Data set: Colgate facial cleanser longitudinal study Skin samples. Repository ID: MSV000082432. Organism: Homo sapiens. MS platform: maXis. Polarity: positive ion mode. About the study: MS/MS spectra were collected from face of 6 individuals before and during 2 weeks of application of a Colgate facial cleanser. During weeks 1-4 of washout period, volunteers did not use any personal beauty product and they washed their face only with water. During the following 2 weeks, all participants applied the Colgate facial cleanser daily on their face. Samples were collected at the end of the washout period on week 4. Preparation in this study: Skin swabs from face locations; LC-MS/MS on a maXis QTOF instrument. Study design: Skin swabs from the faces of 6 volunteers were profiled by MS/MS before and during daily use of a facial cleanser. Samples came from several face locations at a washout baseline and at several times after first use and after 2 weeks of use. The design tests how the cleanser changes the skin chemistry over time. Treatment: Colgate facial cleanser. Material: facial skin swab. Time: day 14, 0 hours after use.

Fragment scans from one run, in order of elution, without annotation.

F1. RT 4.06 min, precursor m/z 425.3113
msms <- data.frame(mz_array = c(102.0588, 117.0891, 119.0593, 175.1321, 233.1737, 237.0880, 238.0895, 263.1823, 273.1293, 291.2086, 309.2275, 379.2360, 394.2164, 423.2388),
  intensity_array = c(17, 94, 16, 100, 55, 17, 22, 15, 16, 21, 24, 20, 22, 24))

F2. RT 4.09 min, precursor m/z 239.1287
msms <- data.frame(mz_array = c(84.9600, 95.0463, 97.0975, 110.1021, 117.0908, 137.1014, 143.0880, 163.0769, 164.0829, 179.1410, 200.1958, 221.1930, 223.2051, 237.2214),
  intensity_array = c(33, 19, 20, 26, 18, 5, 44, 100, 24, 23, 24, 29, 21, 27))

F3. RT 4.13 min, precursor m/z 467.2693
msms <- data.frame(mz_array = c(97.0672, 106.0482, 213.1580, 243.1441, 250.1018, 267.1502, 310.1791, 350.2707, 366.3136, 425.3005, 449.2596, 449.2879, 465.2741, 467.2755),
  intensity_array = c(13, 12, 12, 14, 15, 14, 16, 15, 13, 23, 21, 17, 29, 100))

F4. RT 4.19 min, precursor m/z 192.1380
msms <- data.frame(mz_array = c(119.0521, 135.1182, 169.9549, 173.0766, 175.1412, 175.1544, 192.1403),
  intensity_array = c(21, 51, 14, 17, 16, 15, 100))

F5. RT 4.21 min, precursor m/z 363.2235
msms <- data.frame(mz_array = c(163.1475, 167.0746, 168.1375, 214.0874, 240.1300, 267.2123, 301.1912, 304.0714, 304.1336, 309.2073, 319.2360, 326.2200, 361.1170, 363.2212),
  intensity_array = c(17, 44, 18, 14, 13, 14, 17, 18, 17, 20, 16, 13, 12, 100))

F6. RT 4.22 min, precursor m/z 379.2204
msms <- data.frame(mz_array = c(99.0445, 121.0398, 121.0651, 130.0565, 135.0792, 163.0662, 191.1050, 221.1546, 308.2167, 319.1167, 337.2107, 342.2024, 361.2035, 377.2294),
  intensity_array = c(58, 100, 59, 50, 54, 47, 47, 61, 45, 45, 58, 45, 42, 89))

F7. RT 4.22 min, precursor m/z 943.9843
msms <- data.frame(mz_array = c(157.0930, 157.1331, 167.0700, 195.1394, 218.1282, 253.0943, 314.1081, 319.1938, 328.0052, 369.1364, 370.2039, 670.3131, 760.2427, 791.0213),
  intensity_array = c(74, 77, 72, 100, 63, 74, 60, 70, 72, 58, 78, 65, 61, 66))

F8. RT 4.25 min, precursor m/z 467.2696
msms <- data.frame(mz_array = c(105.0720, 161.0025, 173.0228, 173.1227, 239.1471, 251.1242, 277.1873, 398.8371, 412.2838, 430.2992, 447.3046, 461.0322, 465.2588, 467.2735),
  intensity_array = c(15, 14, 9, 11, 10, 10, 11, 14, 15, 13, 10, 11, 32, 100))

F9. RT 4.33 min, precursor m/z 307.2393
msms <- data.frame(mz_array = c(81.0702, 101.0264, 127.0807, 162.1435, 163.1478, 164.1044, 229.1935, 243.0507, 262.2158, 288.0887, 289.1939, 289.2329, 290.2083, 305.1586),
  intensity_array = c(55, 71, 65, 77, 59, 53, 100, 51, 50, 83, 69, 57, 48, 62))

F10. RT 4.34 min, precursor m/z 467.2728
msms <- data.frame(mz_array = c(139.0481, 155.0745, 167.1452, 209.1492, 213.1429, 252.1325, 257.0907, 265.1552, 267.1818, 369.1838, 433.2145, 449.2569, 465.2690, 467.2726),
  intensity_array = c(28, 25, 24, 31, 42, 27, 32, 34, 31, 26, 30, 63, 38, 100))

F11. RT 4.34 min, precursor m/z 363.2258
msms <- data.frame(mz_array = c(94.0687, 161.1323, 167.0709, 173.1539, 249.1425, 288.2007, 301.1684, 302.1404, 304.0793, 325.1565, 343.1990, 348.2565, 353.7305, 363.2274),
  intensity_array = c(7, 8, 7, 7, 11, 9, 10, 9, 7, 12, 8, 7, 9, 100))

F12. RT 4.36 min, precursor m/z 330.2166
msms <- data.frame(mz_array = c(96.0495, 107.0840, 125.0567, 149.0654, 182.0942, 189.1091, 190.1150, 225.1838, 230.1449, 268.1795, 271.0135, 284.2176, 315.1102, 330.2162),
  intensity_array = c(13, 15, 18, 14, 23, 12, 15, 13, 18, 14, 12, 23, 14, 100))
